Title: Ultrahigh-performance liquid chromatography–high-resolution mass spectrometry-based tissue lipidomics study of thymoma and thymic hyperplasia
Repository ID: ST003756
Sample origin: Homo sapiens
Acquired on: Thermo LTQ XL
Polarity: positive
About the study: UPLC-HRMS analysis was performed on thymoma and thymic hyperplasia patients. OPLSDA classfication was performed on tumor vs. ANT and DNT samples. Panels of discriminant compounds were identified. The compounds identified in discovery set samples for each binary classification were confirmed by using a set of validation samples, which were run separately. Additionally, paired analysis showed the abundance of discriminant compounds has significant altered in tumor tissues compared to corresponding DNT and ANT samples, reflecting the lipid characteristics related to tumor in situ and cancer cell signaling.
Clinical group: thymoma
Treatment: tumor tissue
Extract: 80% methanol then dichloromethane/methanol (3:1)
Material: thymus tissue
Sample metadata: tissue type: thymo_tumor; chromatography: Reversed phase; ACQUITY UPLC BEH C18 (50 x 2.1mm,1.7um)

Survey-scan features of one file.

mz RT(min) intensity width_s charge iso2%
882.784 17.03 1.4e4 9 - -
876.648 17.04 2.0e4 8 - -
877.024 17.04 1.8e4 11 - -
902.666 17.04 1.2e4 12 - -
882.759 17.06 8.4e4 14 - -
100.650 17.06 5.0e4 11 - -
933.857 17.06 2.2e4 13 - -
903.903 17.06 2.1e4 10 - -
877.067 17.06 1.2e4 9 - -
877.058 17.06 1.1e4 8 2 -
877.592 17.06 1.1e4 7 3 -
907.771 17.07 9.4e4 13 1 -
898.734 17.07 6.2e4 12 1 -
903.860 17.07 5.2e4 11 1 77
219.454 17.07 2.1e4 12 - -
225.958 17.07 1.5e4 10 - -
877.625 17.07 1.5e4 8 - -
933.786 17.07 1.1e4 13 - -
923.745 17.09 6.4e4 14 1 29
198.257 17.09 4.6e4 13 - -
103.205 17.09 4.1e4 10 - -
198.260 17.09 3.9e4 12 - -
219.204 17.09 3.4e4 11 2 -
225.707 17.09 2.4e4 10 - -
877.923 17.09 1.9e4 8 - -
875.815 17.09 1.6e4 15 - -
273.494 17.09 1.6e4 21 - -
603.502 17.09 1.1e4 8 - -
883.762 17.10 3.0e4 13 - -
902.958 17.10 2.0e4 9 - -
851.820 17.10 1.9e4 11 - -
871.717 17.10 1.8e4 12 1 -
902.702 17.10 1.5e4 8 - -
884.807 17.10 1.4e4 13 - -
902.929 17.10 1.3e4 10 - -
198.339 17.10 1.1e4 12 - -
876.524 17.10 1.0e4 6 - -
855.742 17.11 3.5e4 14 1 -
876.950 17.11 2.4e4 11 - -
902.723 17.11 2.2e4 8 1 -
902.915 17.11 1.7e4 10 - -
877.912 17.11 1.6e4 12 - -
946.842 17.11 1.5e4 11 1 -
892.834 17.11 1.5e4 5 - -
877.037 17.11 1.4e4 7 2 -
876.566 17.11 1.3e4 7 3 -
897.730 17.13 8.5e4 14 - -
858.793 17.13 4.3e4 10 1 -
876.711 17.13 3.0e4 10 1 -
903.878 17.13 1.7e4 6 - -
385.340 17.13 1.2e4 17 - -
338.332 17.14 2.4e4 11 - -
832.776 17.14 2.2e4 7 1 -
902.896 17.14 2.0e4 5 - -
1047.868 17.14 1.1e4 13 - -
338.328 17.16 1.8e4 10 - -
980.865 17.17 1.8e4 8 1 -
834.791 17.17 1.8e4 18 1 -
916.832 17.19 8.0e4 9 1 -
954.849 17.19 6.0e4 13 1 -
384.337 17.19 3.2e4 20 - -
384.326 17.19 1.5e4 9 - -
838.787 17.20 6.2e4 10 1 -
944.863 17.20 1.6e4 17 1 -
902.762 17.20 1.1e4 6 - -
429.332 17.20 1.1e4 5 - -
890.843 17.23 1.2e4 4 - -
429.419 17.30 1.1e4 20 - -
103.429 17.33 4.4e4 10 3 -
103.541 17.33 2.4e4 7 - -
200.125 17.33 1.5e4 6 - -
958.879 17.34 5.7e4 11 1 20
925.761 17.34 4.0e4 10 - -
198.261 17.34 2.1e4 7 - -
909.787 17.36 7.5e4 10 1 17
100.762 17.36 6.5e4 8 - -
956.864 17.36 4.3e4 11 1 -
103.653 17.36 3.6e4 8 - -
883.773 17.36 3.4e4 10 1 19
935.802 17.36 1.1e4 12 - -
852.803 17.37 8.8e4 10 1 16
384.337 17.37 2.5e4 11 - -
860.807 17.37 2.2e4 10 1 -
200.121 17.37 1.6e4 7 - -
926.765 17.39 2.7e4 10 1 -
899.747 17.39 2.0e4 8 - -
886.822 17.40 1.1e4 10 1 -
200.123 17.42 1.4e4 31 - -
888.838 17.42 1.1e4 10 1 -
862.823 17.44 2.5e4 9 1 -
836.806 17.44 1.6e4 11 - -
892.833 17.45 5.1e4 10 - -
429.424 17.45 1.0e4 19 - -
837.809 17.47 1.4e4 8 1 -
866.818 17.48 1.8e4 13 1 19
384.334 17.50 2.5e4 9 - -
893.836 17.50 2.5e4 12 - -
429.418 17.50 1.3e4 23 - -
384.336 17.55 2.8e4 24 - -
429.391 17.55 1.2e4 33 - -
906.827 17.58 1.1e4 11 - -
958.880 17.61 4.3e4 11 - -
100.763 17.61 1.3e4 8 - -
852.803 17.61 1.0e4 16 - -
881.837 17.63 2.8e4 9 1 -
384.364 17.64 1.4e4 8 - -
116.143 17.72 7.8e4 46 - -
920.864 17.72 2.6e4 10 1 -
894.848 17.72 1.5e4 11 1 -
946.878 17.72 1.3e4 16 1 -
121.120 17.77 1.6e4 9 - -
198.259 17.82 1.3e4 7 - -
960.895 17.84 4.4e4 11 1 -
986.909 17.84 1.3e4 13 1 -
934.880 17.85 4.2e4 12 1 18
908.864 17.85 3.1e4 11 1 20
